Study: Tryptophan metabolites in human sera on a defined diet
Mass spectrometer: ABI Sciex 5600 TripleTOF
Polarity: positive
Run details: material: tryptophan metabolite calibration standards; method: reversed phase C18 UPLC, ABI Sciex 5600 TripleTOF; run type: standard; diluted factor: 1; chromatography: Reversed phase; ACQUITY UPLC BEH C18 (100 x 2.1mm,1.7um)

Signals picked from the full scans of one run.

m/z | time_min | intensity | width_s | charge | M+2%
335.168 | 16.48 | 9.0e2 | 37 | 1 | -
217.130 | 16.48 | 8.9e2 | 46 | - | -
52.021 | 16.48 | 8.7e2 | 23 | - | -
250.208 | 16.48 | 8.4e2 | 21 | 1 | -
186.079 | 16.48 | 7.8e2 | 44 | - | -
53.017 | 16.48 | 7.2e2 | 18 | - | -
305.195 | 16.48 | 7.0e2 | 32 | - | -
441.356 | 16.48 | 6.7e2 | 34 | - | -
173.097 | 16.48 | 6.5e2 | 28 | - | -
114.102 | 16.48 | 5.6e2 | 23 | - | -
126.973 | 16.48 | 5.6e2 | 30 | - | -
167.088 | 16.48 | 4.6e2 | 30 | 1 | -
150.143 | 16.48 | 4.5e2 | 53 | - | -
136.126 | 16.48 | 4.3e2 | 30 | - | -
228.223 | 16.48 | 4.3e2 | 51 | - | -
100.965 | 16.48 | 4.2e2 | 18 | - | -
419.370 | 16.48 | 4.2e2 | 25 | 1 | -
69.999 | 16.48 | 4.1e2 | 32 | - | -
219.200 | 16.48 | 3.7e2 | 41 | - | -
69.050 | 16.48 | 3.7e2 | 18 | - | -
143.973 | 16.48 | 3.6e2 | 30 | - | -
313.185 | 16.48 | 3.4e2 | 28 | - | -
236.195 | 16.48 | 3.2e2 | 28 | - | -
205.109 | 16.48 | 3.1e2 | 64 | - | -
315.215 | 16.48 | 3.1e2 | 46 | - | -
90.515 | 16.48 | 3.0e2 | 32 | - | -
84.004 | 16.48 | 2.9e2 | 32 | - | -
130.062 | 16.48 | 2.8e2 | 23 | - | -
158.979 | 16.48 | 2.7e2 | 21 | - | -
97.962 | 16.48 | 2.7e2 | 30 | - | -
136.075 | 16.48 | 2.7e2 | 60 | - | -
96.969 | 16.48 | 2.6e2 | 28 | - | -
429.298 | 16.56 | 3.6e2 | 21 | - | -
371.277 | 16.56 | 2.6e2 | 14 | - | -
487.425 | 16.60 | 1.6e3 | 23 | 1 | 26
399.361 | 16.60 | 9.5e2 | 18 | - | -
482.468 | 16.60 | 8.2e2 | 7 | - | -
355.327 | 16.60 | 6.5e2 | 18 | - | -
444.397 | 16.60 | 5.5e2 | 18 | - | -
311.296 | 16.60 | 3.8e2 | 12 | - | -
442.360 | 16.60 | 3.5e2 | 25 | - | -
465.441 | 16.60 | 3.4e2 | 21 | - | -
438.435 | 16.60 | 3.2e2 | 18 | - | -
427.301 | 16.71 | 9.9e2 | 14 | 1 | -
400.363 | 16.75 | 2.9e2 | 21 | - | -
338.385 | 16.79 | 2.2e3 | 28 | 1 | -
443.393 | 16.79 | 1.5e3 | 25 | - | -
54.012 | 16.87 | 2.1e4 | 12 | - | -
256.294 | 16.87 | 7.3e2 | 14 | - | -
371.363 | 16.87 | 5.9e2 | 37 | 1 | -
69.999 | 16.87 | 4.1e2 | 14 | - | -
61.045 | 16.87 | 2.7e2 | 21 | - | -
357.195 | 17.02 | 3.4e2 | 32 | - | -
305.194 | 17.06 | 7.9e2 | 32 | - | -
317.146 | 17.06 | 5.2e2 | 25 | - | -
431.300 | 17.06 | 3.5e2 | 11 | - | -
399.359 | 17.06 | 2.9e2 | 21 | - | -
241.281 | 17.06 | 2.9e2 | 32 | - | -
384.374 | 17.10 | 2.5e2 | 23 | - | -
391.335 | 17.17 | 4.3e4 | 18 | 1 | 6
149.039 | 17.17 | 7.3e3 | 18 | 1 | -
279.193 | 17.17 | 6.1e3 | 21 | 1 | 3
261.180 | 17.17 | 4.8e3 | 23 | 1 | 3
113.143 | 17.17 | 2.2e3 | 21 | 1 | -
167.052 | 17.17 | 1.4e3 | 23 | 1 | -
332.158 | 17.17 | 7.1e2 | 21 | 1 | 45
412.012 | 17.17 | 6.1e2 | 16 | 1 | -
283.297 | 17.17 | 5.2e2 | 23 | 1 | -
371.149 | 17.17 | 2.9e2 | 41 | - | -
352.299 | 17.17 | 2.5e2 | 12 | - | -
413.320 | 17.21 | 6.6e4 | 18 | 1 | 6
436.400 | 17.21 | 2.9e3 | 23 | 1 | 5
429.297 | 17.21 | 1.9e3 | 28 | 1 | -
481.317 | 17.21 | 2.5e2 | 28 | - | -
412.015 | 17.25 | 4.2e2 | 21 | - | -
385.358 | 17.25 | 3.8e2 | 44 | - | -
351.297 | 17.33 | 5.4e2 | 16 | - | -
270.312 | 17.56 | 8.5e2 | 11 | - | -
55.045 | 17.79 | 5.3e2 | 28 | - | -
313.313 | 17.79 | 5.1e2 | 14 | - | -
69.999 | 17.79 | 3.2e2 | 18 | - | -
331.326 | 17.79 | 2.6e2 | 16 | - | -
173.097 | 17.83 | 7.5e2 | 41 | - | -
100.965 | 17.83 | 4.0e2 | 18 | - | -
197.106 | 17.83 | 2.7e2 | 16 | - | -
97.962 | 17.83 | 2.5e2 | 18 | - | -
56.053 | 17.86 | 2.6e3 | 37 | 1 | -
108.091 | 17.86 | 1.1e3 | 16 | 1 | -
98.970 | 17.86 | 8.6e2 | 16 | - | -
52.021 | 17.86 | 7.4e2 | 16 | - | -
335.169 | 17.86 | 7.3e2 | 18 | 1 | -
228.223 | 17.86 | 3.9e2 | 30 | - | -
123.110 | 17.86 | 3.6e2 | 16 | - | -
239.118 | 17.86 | 3.4e2 | 25 | - | -
393.346 | 17.86 | 3.4e2 | 16 | 1 | -
143.974 | 17.86 | 3.2e2 | 25 | - | -
84.004 | 17.86 | 3.1e2 | 16 | - | -
158.979 | 17.86 | 2.8e2 | 30 | - | -
371.149 | 17.86 | 2.8e2 | 16 | 1 | -
338.386 | 17.86 | 2.6e2 | 16 | - | -
